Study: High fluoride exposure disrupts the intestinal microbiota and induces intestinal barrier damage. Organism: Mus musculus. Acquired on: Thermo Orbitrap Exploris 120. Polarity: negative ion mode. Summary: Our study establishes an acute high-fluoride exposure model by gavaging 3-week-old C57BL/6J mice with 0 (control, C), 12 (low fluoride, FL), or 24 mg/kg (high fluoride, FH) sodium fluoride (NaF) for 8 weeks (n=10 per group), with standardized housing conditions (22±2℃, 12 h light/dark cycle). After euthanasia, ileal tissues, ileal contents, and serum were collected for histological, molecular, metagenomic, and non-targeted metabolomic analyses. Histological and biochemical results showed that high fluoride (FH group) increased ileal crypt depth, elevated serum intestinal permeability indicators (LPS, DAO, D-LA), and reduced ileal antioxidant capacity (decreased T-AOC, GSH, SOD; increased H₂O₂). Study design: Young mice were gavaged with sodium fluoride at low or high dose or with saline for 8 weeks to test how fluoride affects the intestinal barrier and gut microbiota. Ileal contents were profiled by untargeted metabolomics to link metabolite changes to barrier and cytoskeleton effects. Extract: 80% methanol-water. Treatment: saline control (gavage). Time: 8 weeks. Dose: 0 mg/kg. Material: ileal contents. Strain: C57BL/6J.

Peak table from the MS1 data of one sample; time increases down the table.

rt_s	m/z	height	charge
33	503.016	2.9e6	1
33	489.036	2.5e6	1
33	616.996	2.3e6	1
33	602.020	2.2e6	-
33	603.017	2.0e6	1
33	717.999	4.5e5	-
33	382.022	2.2e6	1
33	389.035	1.8e6	-
33	455.927	1.3e6	-
33	275.055	9.4e5	-
33	584.883	8.0e5	-
33	146.961	6.3e5	-
33	568.905	5.8e5	-
33	518.993	5.8e5	-
33	684.982	5.8e5	-
33	397.999	4.7e5	-
33	473.158	4.5e5	-
33	359.178	4.3e5	-
33	441.046	2.9e6	1
33	470.903	2.8e6	1
33	454.926	2.7e6	-
33	287.084	2.4e6	1
33	222.037	1.7e6	-
33	522.913	1.5e6	1
33	268.042	1.5e6	-
33	571.003	1.5e6	-
33	456.924	1.5e6	-
33	538.890	1.4e6	-
33	457.022	1.3e6	-
33	555.026	1.1e6	-
33	401.064	9.8e5	-
33	307.150	6.6e5	-
33	284.019	5.7e5	-
33	652.867	5.3e5	-
33	303.062	4.7e5	-
33	387.184	4.2e5	-
34	476.920	2.8e6	1
34	509.033	2.6e6	1
34	336.029	1.9e6	1
34	525.009	1.4e6	-
34	592.996	1.1e6	-
34	606.876	9.6e5	-
34	440.884	9.3e5	-
34	645.007	8.8e5	1
34	638.989	8.6e5	-
34	343.041	8.0e5	-
34	691.001	4.6e5	-
34	352.006	4.2e5	-
34	288.119	3.0e6	1
34	463.040	3.0e6	1
34	395.052	2.6e6	1
34	355.071	2.2e6	1
34	492.896	2.0e6	1
34	544.908	1.6e6	1
34	560.883	1.6e6	1
34	531.028	1.5e6	-
34	423.059	1.3e6	1
34	628.870	1.2e6	1
34	411.028	1.2e6	-
34	404.017	9.6e5	-
34	612.895	9.4e5	-
34	576.858	8.6e5	-
34	508.871	8.2e5	-
34	660.983	8.1e5	-
34	242.114	8.0e5	-
34	290.024	7.5e5	-
34	728.969	6.4e5	-
34	358.011	6.3e5	-
34	674.862	5.4e5	-
34	371.047	5.1e5	-
34	712.994	4.7e5	-
34	514.889	3.2e6	1
34	479.015	1.8e6	1
34	547.003	1.3e6	-
34	614.990	1.2e6	-
34	491.046	1.1e6	1
34	599.015	1.0e6	-
34	682.977	9.3e5	-
34	472.005	8.6e5	-
34	507.021	8.0e5	1
34	634.890	7.9e5	-
34	644.845	7.7e5	-
34	439.034	7.0e5	-
34	559.033	6.8e5	-
34	630.965	6.4e5	-
34	818.950	6.4e5	-
34	696.858	6.3e5	1
34	667.002	6.0e5	1
34	487.979	6.0e5	-
34	562.976	5.8e5	-
34	539.992	5.6e5	-
34	712.832	5.4e5	-
34	494.989	4.8e5	-
34	680.883	4.5e5	-
34	419.992	4.1e5	-
34	627.021	3.9e5	-
34	498.915	2.7e6	1
34	582.877	2.5e6	1
34	394.889	2.3e6	1
34	530.864	1.9e6	1
34	650.864	1.7e6	1
34	566.902	1.5e6	1
34	349.060	1.3e6	-
34	718.851	1.3e6	-
34	281.072	1.1e6	-
34	417.047	1.1e6	-
34	485.034	1.1e6	-
34	568.996	9.9e5	-
34	636.983	8.9e5	-
34	802.812	8.5e5	-
34	698.951	7.3e5	-
34	750.963	7.0e5	-
34	575.008	6.4e5	-
34	621.008	6.3e5	-
34	710.983	6.1e5	-
34	772.957	6.0e5	-
34	766.937	6.0e5	-
34	642.995	5.9e5	-
34	834.924	5.4e5	-
34	688.994	5.1e5	-
34	410.864	4.9e5	-
34	555.966	4.7e5	-
34	808.832	4.4e5	-
34	734.988	4.3e5	-
34	418.142	4.1e5	-
35	290.036	2.8e6	1
35	520.909	2.6e6	1
35	445.053	2.4e6	-
35	672.858	2.1e6	-
35	462.877	1.9e6	1
35	598.851	1.7e6	1
35	588.897	1.5e6	1
35	213.085	1.5e6	-
35	666.838	1.4e6	-
35	426.012	1.3e6	-
35	501.008	1.1e6	-
35	509.974	1.1e6	-
35	734.825	1.0e6	-
35	493.999	9.9e5	-
35	581.028	9.0e5	-
35	614.825	8.9e5	-
35	433.021	8.7e5	-
35	546.838	8.2e5	-
35	652.957	8.0e5	-
35	704.970	7.9e5	-
35	682.813	7.8e5	-
35	750.800	7.7e5	-
35	720.943	7.0e5	-
35	561.987	6.5e5	-
35	516.982	6.4e5	-
35	656.884	6.0e5	-
35	788.931	5.8e5	-
35	312.018	5.4e5	-
35	649.016	5.3e5	-
35	726.958	4.9e5	-
35	818.786	4.9e5	-
35	786.838	4.5e5	-
35	840.943	4.4e5	-
35	870.800	4.2e5	-
35	924.907	4.0e5	-
35	350.155	3.9e5	-
35	629.974	3.9e5	-
35	658.971	3.8e5	-
35	393.040	3.1e6	-
35	688.832	2.8e6	-
35	461.027	2.8e6	1
35	568.831	2.6e6	-
35	500.844	2.5e6	-
35	280.908	2.2e6	-
35	636.819	2.2e6	-
35	325.052	2.2e6	-
35	529.015	2.2e6	1
35	358.023	2.1e6	1
35	704.806	1.9e6	-
35	257.065	1.9e6	-
35	756.819	1.7e6	-
35	597.002	1.4e6	-
35	513.041	1.4e6	-
35	196.947	1.3e6	-
35	441.986	1.3e6	-
35	772.793	1.2e6	-
35	373.998	1.2e6	-
35	544.989	1.2e6	-
35	680.963	1.1e6	-
35	664.989	1.1e6	-
35	612.976	1.1e6	-
35	238.023	1.0e6	-
35	740.845	9.6e5	-
35	720.780	9.5e5	-
35	824.807	9.0e5	-
35	652.792	8.9e5	-
35	788.767	8.5e5	-
35	577.961	8.5e5	-
35	326.903	8.2e5	-
35	418.880	8.0e5	-
35	840.780	7.5e5	-
35	584.805	7.4e5	-
35	365.033	7.3e5	-
35	645.948	7.3e5	-
35	554.856	7.1e5	-
35	661.922	7.1e5	-
35	350.892	7.1e5	-
35	525.947	7.0e5	-
35	584.969	6.7e5	-
35	395.979	6.6e5	-
35	732.976	6.5e5	-
35	748.951	6.5e5	-
35	478.852	6.5e5	-
35	502.842	6.4e5	-
35	593.934	6.4e5	-
35	638.817	6.2e5	-
35	570.830	5.9e5	-
35	327.992	5.6e5	-
35	516.818	5.5e5	-
35	696.937	5.3e5	-
35	729.908	5.0e5	-
35	448.994	5.0e5	-
35	244.031	5.0e5	-
35	457.960	4.9e5	-
35	816.939	4.8e5	-
35	706.807	4.5e5	-
35	736.917	4.1e5	-
35	432.856	1.4e6	-
35	477.001	1.1e6	-
35	364.869	9.8e5	-
35	306.010	8.7e5	-
35	263.097	4.1e5	-
36	307.997	3.0e6	-
36	391.958	2.2e6	-
36	375.984	2.0e6	-
36	323.971	1.9e6	-
36	459.945	1.5e6	-
36	335.008	1.3e6	-
36	350.982	1.1e6	-
36	418.969	9.7e5	-
36	443.972	9.2e5	-
36	407.932	9.0e5	-
36	240.010	2.6e6	-
36	281.036	2.0e6	-
36	267.020	1.9e6	-
36	281.086	1.7e6	-
36	327.969	1.7e6	-
36	187.996	1.5e6	-
36	455.101	1.4e6	-
36	343.943	1.4e6	-
36	349.023	1.3e6	-
36	221.999	1.2e6	-
36	411.930	9.1e5	-
36	215.007	7.1e5	-
36	394.044	6.1e5	-
36	617.154	5.7e5	-
36	326.057	5.7e5	-
36	218.015	5.6e5	-
36	368.116	5.6e5	-
36	258.070	3.1e6	-
36	259.982	2.1e6	-
36	267.006	1.4e6	-
36	301.058	1.2e6	-
36	200.017	1.1e6	-
36	207.968	1.1e6	-
36	320.100	1.1e6	-
36	259.054	9.6e5	-
36	229.023	8.6e5	-
36	237.987	8.5e5	-
36	346.029	8.3e5	-
36	285.081	7.2e5	-
36	779.206	6.3e5	-
36	275.956	6.1e5	-
36	341.155	4.6e5	-
36	711.219	2.8e6	1
36	332.149	2.3e6	-
36	334.125	2.1e6	-
36	273.112	1.7e6	-
36	273.070	1.6e6	-
36	74.025	1.6e6	-
36	338.990	1.5e6	-
36	487.177	1.4e6	-
36	214.033	1.3e6	-
36	446.150	1.2e6	-
36	315.024	1.2e6	-
36	308.032	9.0e5	-
36	295.000	8.8e5	-
36	313.113	8.7e5	-
36	341.108	7.5e5	-
36	473.161	7.2e5	-
36	123.020	5.9e5	-
36	563.182	5.7e5	-
36	873.271	5.5e5	-
36	503.160	5.2e5	-
36	269.087	4.6e5	-
36	389.130	4.1e5	-
37	401.129	2.8e6	-
37	549.167	2.7e6	1
37	327.140	2.5e6	-
37	418.000	2.3e6	-
37	313.125	1.6e6	-
37	460.166	1.5e6	-
37	374.159	1.4e6	-
37	309.016	1.4e6	-
37	344.101	1.3e6	-
37	543.015	1.0e6	-
37	433.973	1.0e6	-
37	119.035	9.9e5	-
37	315.080	9.3e5	-
37	321.084	9.0e5	-
37	440.039	8.5e5	-
37	270.076	7.9e5	-
37	537.005	7.3e5	-
37	360.143	7.1e5	-
37	143.035	6.3e5	-
37	71.014	5.9e5	-
37	288.974	5.8e5	-
37	279.076	5.8e5	-
37	558.988	5.7e5	-
37	326.109	2.9e6	1
37	521.033	2.7e6	1
37	396.018	1.5e6	-
37	175.072	1.0e6	-
37	624.133	1.0e6	-
37	328.962	9.0e5	-
37	205.082	8.4e5	-
37	125.007	8.3e5	-
37	113.024	7.9e5	-
37	203.020	7.0e5	-
37	646.047	6.9e5	-
37	102.957	5.5e5	-
37	202.083	4.9e5	-
37	257.044	4.5e5	-
37	232.047	4.3e5	-
37	274.140	3.9e5	-
37	299.103	3.2e6	-
37	467.126	3.0e6	-
37	286.060	2.6e6	-
37	488.161	2.6e6	1
37	379.100	2.3e6	1
37	328.124	2.0e6	-
37	602.150	2.0e6	1
37	423.133	1.9e6	1
37	204.004	1.9e6	-
37	624.065	1.8e6	-
37	374.036	1.6e6	-
37	502.177	1.4e6	1
37	915.242	1.4e6	1
37	305.064	1.3e6	-
37	613.119	1.2e6	-
37	265.080	1.2e6	-
37	474.146	1.2e6	-
37	312.093	1.0e6	-
37	477.135	8.1e5	-
37	605.197	8.1e5	-
37	128.035	7.9e5	-
37	277.069	6.8e5	-
37	206.001	6.2e5	-
37	548.148	6.0e5	-
37	642.191	6.0e5	-
37	627.135	5.8e5	-
37	189.988	5.5e5	-
37	410.012	5.3e5	-
37	111.020	4.4e5	-
38	591.137	3.0e6	1
38	183.963	2.5e6	-
38	753.190	2.4e6	1
38	210.065	2.1e6	-
38	524.081	1.3e6	-
38	164.038	1.2e6	-
38	468.139	1.1e6	-
38	605.152	1.0e6	-
38	775.171	7.8e5	-
38	212.062	7.7e5	-
38	716.152	6.9e5	-
38	396.004	6.6e5	-
38	334.095	6.4e5	-
38	468.120	5.7e5	-
38	277.050	5.6e5	-
38	102.056	5.0e5	-
38	937.225	5.0e5	-
38	619.214	4.3e5	-
38	275.053	2.3e6	-
38	197.939	1.3e6	-
38	233.077	1.0e6	-
38	952.281	9.0e5	1
38	176.043	8.5e5	-
38	411.074	7.1e5	-
38	437.040	6.3e5	-
38	738.133	5.8e5	-
38	314.108	5.7e5	-
38	418.044	5.6e5	-
38	767.252	5.5e5	-
38	538.097	5.2e5	-
38	364.091	4.9e5	-
38	518.158	4.9e5	-
38	264.040	4.9e5	-
38	306.967	4.7e5	-
38	148.050	4.6e5	-
38	878.204	4.4e5	-
38	530.176	4.2e5	-
38	253.049	2.6e6	-
38	219.098	1.2e6	-
38	88.988	1.1e6	-
38	399.118	9.5e5	-
